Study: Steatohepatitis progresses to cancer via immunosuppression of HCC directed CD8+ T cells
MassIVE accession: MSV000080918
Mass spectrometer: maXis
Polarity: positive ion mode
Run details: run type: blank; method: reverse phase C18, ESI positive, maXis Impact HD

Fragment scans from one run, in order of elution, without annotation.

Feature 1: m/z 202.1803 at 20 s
m/z	rel_int [%]
202.183	100
173.985	24
177.978	21
132.958	12
112.027	10
85.064	10
177.942	10
178.118	10
107.082	9
102.093	8
128.018	8
159.979	7
176.027	7
188.129	7
131.977	7
139.076	7
136.001	6
179.012	6
114.951	6
178.996	6
115.980	6
195.999	5
192.993	5

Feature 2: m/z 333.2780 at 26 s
m/z	rel_int [%]
331.263	100
333.274	82
195.142	11
145.975	10
331.084	9
203.966	9
213.152	9
206.110	9
303.139	9
151.104	8
240.065	8
305.934	8
142.982	8
212.017	7
189.170	7
190.930	7
243.141	7
83.033	7
205.205	7
209.158	7
329.139	7
152.997	6
308.952	6
182.997	6
246.946	6
288.248	6
295.192	6
299.193	6

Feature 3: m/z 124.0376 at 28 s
m/z	rel_int [%]
124.039	100
84.956	10
83.023	6
112.021	6

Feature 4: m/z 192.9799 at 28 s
m/z	rel_int [%]
164.985	100
192.980	88
149.011	13
150.975	11
109.101	10
148.991	9
95.083	9
153.983	8
157.012	8
118.979	8
119.975	8
142.954	8
165.066	8
186.040	8
116.959	7
190.054	7
174.979	7
171.990	7
168.027	7
175.154	7
186.936	7
177.013	6
100.978	5
153.127	5
165.980	4

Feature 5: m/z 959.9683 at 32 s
m/z	rel_int [%]
959.969	100
694.030	11
861.309	10
507.228	9
594.592	9
591.179	8
714.458	8
916.941	8
83.016	8
552.430	8
507.992	7
834.011	7
622.013	7
708.145	7
298.920	6
619.099	6
871.644	6
616.993	6
899.281	6
648.482	6
957.938	6
230.909	5
328.814	5
377.250	5
493.126	5
592.183	5
640.780	5
725.420	5

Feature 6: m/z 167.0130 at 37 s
m/z	rel_int [%]
84.958	100
143.997	76
125.984	40
120.010	17
117.023	15
124.082	13
144.994	12
162.011	12
127.956	10
163.010	10

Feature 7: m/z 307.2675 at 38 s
m/z	rel_int [%]
263.238	100
245.231	42
83.083	36
307.267	28
81.069	26
305.250	25
135.116	24
169.122	19
246.225	18
143.108	17
179.138	16
263.208	15
185.153	13
189.168	13
232.979	12
165.173	12
93.068	11
95.089	11
120.016	11
165.125	11
91.040	11
164.979	10
219.212	10
264.239	10
111.079	10
115.070	10
181.163	10
243.040	10

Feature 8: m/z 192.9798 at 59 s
m/z	rel_int [%]
192.980	100
164.985	40
148.988	34
135.045	17
147.034	17
142.952	16
166.986	13
149.012	12
174.966	12
123.902	12
144.963	12
86.951	10
148.956	10
157.978	9
116.986	7
164.031	7
129.969	7
187.997	7
130.961	7
132.957	6
189.011	6
116.960	6
153.981	6
84.958	6
146.995	5
134.937	5
133.957	4
158.959	3

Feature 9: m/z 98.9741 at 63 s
m/z	rel_int [%]
98.975	100
81.067	11

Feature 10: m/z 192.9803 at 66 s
m/z	rel_int [%]
192.979	100
153.979	17
164.986	11
132.958	11
124.973	10
170.010	9
190.002	9
127.994	9
130.998	8
109.102	7
146.962	7
174.982	7
135.042	7
148.988	7
170.999	7
102.944	6
109.053	6
169.000	6
173.963	6
150.967	5
174.959	4

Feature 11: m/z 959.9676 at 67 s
m/z	rel_int [%]
959.964	100
637.938	12
728.034	12
436.465	12
562.165	12
664.871	12
588.210	11
468.051	11
512.001	10
921.989	10
260.974	9
605.473	9
828.766	9
175.035	9
700.476	9
357.223	8
514.046	8
788.686	8
865.058	8
432.973	7
546.730	7
858.933	7
883.621	7
523.970	6
339.216	6
848.781	6
601.915	5
622.647	5

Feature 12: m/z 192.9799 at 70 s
m/z	rel_int [%]
164.988	100
192.979	62
148.986	41
135.046	39
150.966	24
134.976	20
128.988	18
188.004	18
99.975	17
134.997	16
132.948	15
169.978	15
177.004	15
98.971	14
120.978	14
174.969	13
168.922	10
107.047	10

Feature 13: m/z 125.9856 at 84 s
m/z	rel_int [%]
84.958	100
102.967	15
85.960	13

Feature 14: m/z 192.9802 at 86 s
m/z	rel_int [%]
192.980	100
164.982	53
132.954	24
173.955	15
150.958	14
165.982	12
157.084	12
163.035	12
116.956	11
148.974	11
155.950	11
144.959	11
128.987	11
100.942	10
137.135	10
174.968	10
169.974	9
171.014	9
100.969	8
102.946	8
173.992	6

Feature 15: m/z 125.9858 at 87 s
m/z	rel_int [%]
84.958	100
102.968	36
98.978	6

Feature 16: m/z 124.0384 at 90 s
m/z	rel_int [%]
124.037	100
84.959	9
105.932	6
104.006	5

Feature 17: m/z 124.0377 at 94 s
m/z	rel_int [%]
124.039	100
114.965	5
121.007	4
84.957	4
88.966	4

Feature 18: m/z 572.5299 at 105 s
m/z	rel_int [%]
526.504	100
149.014	28
527.005	27
359.124	22
131.007	21
433.945	18
384.010	17
321.207	14
348.922	14
563.151	14
395.478	13
442.917	13
329.201	13
481.173	13
284.268	12
483.265	12
569.298	12
119.000	11
229.915	11
321.924	11
469.038	11
164.985	11
411.236	11
417.047	11
480.979	11
191.023	10
545.950	10
566.962	10

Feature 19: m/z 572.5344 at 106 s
m/z	rel_int [%]
526.510	100
527.016	28
131.000	23
338.208	16
104.981	15
285.343	12
498.245	12
507.502	12
512.185	12
373.112	11
304.788	11
566.940	11
321.885	11
346.060	11
547.530	11
372.441	10
191.023	10
229.984	10
320.088	10
498.005	10
338.239	9
460.188	9
437.037	9
463.065	9
537.500	9
355.221	8
451.960	8
536.359	8

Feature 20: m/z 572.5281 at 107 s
m/z	rel_int [%]
526.507	100
530.257	16
324.007	15
429.958	15
413.002	15
198.082	14
239.961	14
320.109	14
222.023	13
474.948	13
137.025	13
148.900	13
426.397	13
477.196	13
479.971	13
167.021	12
384.408	12
384.949	12
531.097	12
230.927	11
565.930	11
375.249	11
511.839	11
97.989	11
229.034	11
341.928	11
526.917	11
529.499	11

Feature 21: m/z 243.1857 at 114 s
m/z	rel_int [%]
243.185	100
193.114	23
102.089	22
123.114	21
200.969	20
202.973	17
221.151	17
202.109	16
185.025	15
206.104	14
217.100	12
147.104	10
203.109	10
212.013	10
216.129	9
220.981	8
116.002	7
169.020	7
132.957	5

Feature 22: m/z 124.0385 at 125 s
m/z	rel_int [%]
124.037	100
113.963	16
114.022	8
90.946	7
78.040	6
84.962	6

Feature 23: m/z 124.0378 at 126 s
m/z	rel_int [%]
124.037	100
106.005	14
113.960	14
80.047	9
99.944	8
105.042	8
90.949	7

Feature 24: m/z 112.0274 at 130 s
m/z	rel_int [%]
112.028	100
93.018	29
109.019	23
84.015	21
87.002	12
99.043	11
75.008	11
106.014	11
79.012	10
84.003	10
100.014	10

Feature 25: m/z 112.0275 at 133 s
m/z	rel_int [%]
112.027	100
93.021	28
110.018	12
97.009	9
109.016	9
82.978	6

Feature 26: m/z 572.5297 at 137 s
m/z	rel_int [%]
526.509	100
337.206	34
527.008	34
149.012	21
247.930	20
131.002	15
433.154	14
267.014	14
360.129	11
544.020	10
526.461	8
339.218	8
499.978	8
174.064	8
344.835	8
539.510	8
303.214	7
361.963	7
410.091	7
522.180	7
223.056	7
554.506	7
260.116	7
290.012	7
327.035	7
334.408	7
474.943	7
227.928	7

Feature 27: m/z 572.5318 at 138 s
m/z	rel_int [%]
526.506	100
149.014	29
527.004	24
277.000	16
131.002	12
451.512	12
565.975	12
337.191	11
543.504	10
501.204	9
504.407	9
321.202	8
454.958	8
526.726	8
223.043	8
320.211	8
396.091	8
498.492	8
462.840	7
504.025	7
128.966	7
116.962	7
151.005	7
376.963	7
489.116	7
313.107	6
388.843	6
408.112	6

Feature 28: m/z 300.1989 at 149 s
m/z	rel_int [%]
143.094	100
193.140	61
216.122	51
159.062	34
250.153	30
85.062	26
202.112	23
145.050	22
99.040	21
144.064	20
245.153	19
284.272	16
298.257	16
292.969	15
127.036	15
158.979	15
253.148	15
130.995	13
115.039	13
241.029	13
298.136	12
85.098	12
275.259	11
275.964	11
170.083	10
239.236	10
246.238	8

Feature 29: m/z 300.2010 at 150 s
m/z	rel_int [%]
300.202	100
250.155	42
193.140	41
216.117	21
159.063	20
85.062	19
143.086	15
227.138	12
245.148	10
184.130	9
125.125	8
202.138	8
195.069	7
268.001	7
112.026	7
245.121	6
296.013	6
164.984	6
247.053	6
260.961	6
131.001	6
215.021	6
227.971	6
257.249	6
279.073	6
187.033	6
276.998	6
145.048	5

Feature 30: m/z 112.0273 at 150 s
m/z	rel_int [%]
112.027	100
93.019	39
99.019	37
90.016	20
80.006	15
89.001	15
101.011	14
101.027	14
88.002	13
97.024	13
75.007	12
84.017	11
88.952	9

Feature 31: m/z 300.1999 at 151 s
m/z	rel_int [%]
300.201	100
245.154	19
193.137	17
216.127	15
123.120	14
202.105	13
257.250	12
250.157	9
245.230	8
133.110	7
129.091	7
124.119	6
155.028	6
271.275	6
266.898	6
230.138	5
263.895	5
143.096	5
158.975	5
166.983	5
205.036	5
206.148	5
232.033	5
84.037	5
260.965	5
207.006	4
135.107	4
169.102	4

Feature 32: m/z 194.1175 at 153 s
m/z	rel_int [%]
135.046	100
183.865	97
191.121	89
164.979	78
131.001	70
188.130	62
146.974	59
148.987	59
153.976	57
170.971	57
184.011	32

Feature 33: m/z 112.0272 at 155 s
m/z	rel_int [%]
112.026	100
99.018	36
93.022	28
84.016	25
109.022	11
93.003	11
106.016	11
107.006	9

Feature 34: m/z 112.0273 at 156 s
m/z	rel_int [%]
112.028	100
84.014	20
93.017	16
98.018	12
75.009	11
89.979	10
99.021	10
91.006	9
103.021	9
106.013	9
79.017	9
98.979	5

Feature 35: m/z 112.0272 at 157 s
m/z	rel_int [%]
112.028	100
93.016	24
81.010	18
88.003	16
99.021	15
100.940	14
98.973	12
106.025	12
97.006	5
101.006	5

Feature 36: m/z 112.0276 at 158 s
m/z	rel_int [%]
112.028	100
99.014	12
97.985	9
106.019	9
107.000	9
84.009	8
107.022	8
89.950	7
75.043	6
90.013	6
93.017	5
90.942	4

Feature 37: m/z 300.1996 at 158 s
m/z	rel_int [%]
300.202	100
193.138	25
102.088	24
123.119	11
253.113	10
115.037	10
124.119	9
145.049	8
276.267	8
256.991	7
264.075	7
114.069	7
287.138	7
112.028	7
134.910	7
138.933	6
226.023	6
279.173	6
81.068	6
121.103	6
207.003	5
216.127	5
238.917	5
242.040	5
276.958	5
202.017	5
298.189	5
242.143	4

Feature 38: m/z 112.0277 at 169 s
m/z	rel_int [%]
112.028	100
93.019	47
90.013	10
100.012	8
82.979	7

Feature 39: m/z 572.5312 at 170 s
m/z	rel_int [%]
526.510	100
479.216	23
131.001	14
527.006	14
547.013	11
176.980	11
192.022	11
474.015	11
140.991	11
149.013	11
247.958	11
527.515	10
486.156	10
305.378	10
413.938	10
263.120	9
277.978	9
553.002	9
418.872	9
498.496	9
526.030	9
527.992	9
531.498	9
339.193	8
513.118	8
257.247	8
261.111	8
453.962	8

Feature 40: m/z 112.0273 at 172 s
m/z	rel_int [%]
112.026	100
99.020	37
90.012	26
93.018	22
110.028	11
88.025	11
106.030	11
84.016	10
107.021	10
97.991	8
90.942	6

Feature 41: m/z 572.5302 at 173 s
m/z	rel_int [%]
526.508	100
527.008	25
535.508	8
131.000	7
528.383	6
531.517	6
528.496	5
205.016	5
390.462	5
130.982	4
263.001	4
412.140	4
421.510	4
164.030	4
398.935	4
441.011	4

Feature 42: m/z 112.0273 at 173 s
m/z	rel_int [%]
112.028	100
93.018	22
99.019	20
86.978	14
97.009	14
88.000	10
80.007	9
83.982	7
90.945	5
104.052	3

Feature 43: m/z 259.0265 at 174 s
m/z	rel_int [%]
223.051	100
259.027	65
131.002	51
184.989	35
195.024	34
166.983	30
257.241	27
167.022	25
149.010	23
224.162	16
221.034	15
151.985	15
115.955	14
150.037	14
203.004	14
219.023	14
159.156	13
185.989	13
186.996	13
177.002	13
234.937	13
239.052	13
103.076	11
195.989	11
218.028	11
173.986	11
241.060	9
236.002	9

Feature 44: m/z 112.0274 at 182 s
m/z	rel_int [%]
112.028	100
93.020	23
99.019	12
75.009	9
106.028	8
103.017	6
80.007	5
86.975	5
94.063	5
82.980	4
90.016	4
88.000	3
89.964	3
102.012	3

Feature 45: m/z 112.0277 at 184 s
m/z	rel_int [%]
112.028	100
93.018	20
99.021	19
84.014	12
75.012	10
88.022	7
98.009	6
79.994	6
88.004	5
90.009	5
79.019	4
98.971	4
106.974	3

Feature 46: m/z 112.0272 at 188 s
m/z	rel_int [%]
112.027	100
84.014	21
99.020	17
93.020	11
97.007	9
98.017	8
79.012	7
106.025	6
107.021	6
82.976	5
89.011	5
110.031	5
100.010	4
90.010	4
102.025	4
103.021	4
94.021	3

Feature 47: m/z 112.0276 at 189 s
m/z	rel_int [%]
112.028	100
93.018	44
103.019	16
99.018	11
100.017	11
84.015	8
75.007	8
88.016	6
99.947	6
106.014	5
88.000	4

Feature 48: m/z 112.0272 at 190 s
m/z	rel_int [%]
112.028	100
93.018	39
84.011	22
99.018	17
100.025	15
97.027	11
90.949	10
75.010	9
79.018	8
98.018	8
109.019	7
82.979	6
97.008	6
100.943	6

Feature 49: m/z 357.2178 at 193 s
m/z	rel_int [%]
357.217	100
250.156	49
123.117	22
216.122	15
251.163	13
159.066	12
143.095	11
287.155	10
145.050	10
202.106	8
131.006	7
193.909	5
126.031	5
176.154	5
291.196	5
355.298	5
115.037	5
281.982	4
143.074	4
124.116	4
330.831	4
336.119	4
355.252	4
263.171	3
266.266	3
324.217	3
157.120	3
224.152	3

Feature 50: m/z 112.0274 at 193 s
m/z	rel_int [%]
112.026	100
93.020	33
109.020	10
100.011	10
98.006	9
98.991	9
107.010	9
88.999	8
75.040	4
87.999	4

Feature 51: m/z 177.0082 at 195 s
m/z	rel_int [%]
131.002	100
149.011	61
177.006	59
170.961	28
119.016	25
130.064	23
167.027	23
155.030	22
165.024	22
129.101	13
132.968	12
119.043	9
142.926	9
132.063	8
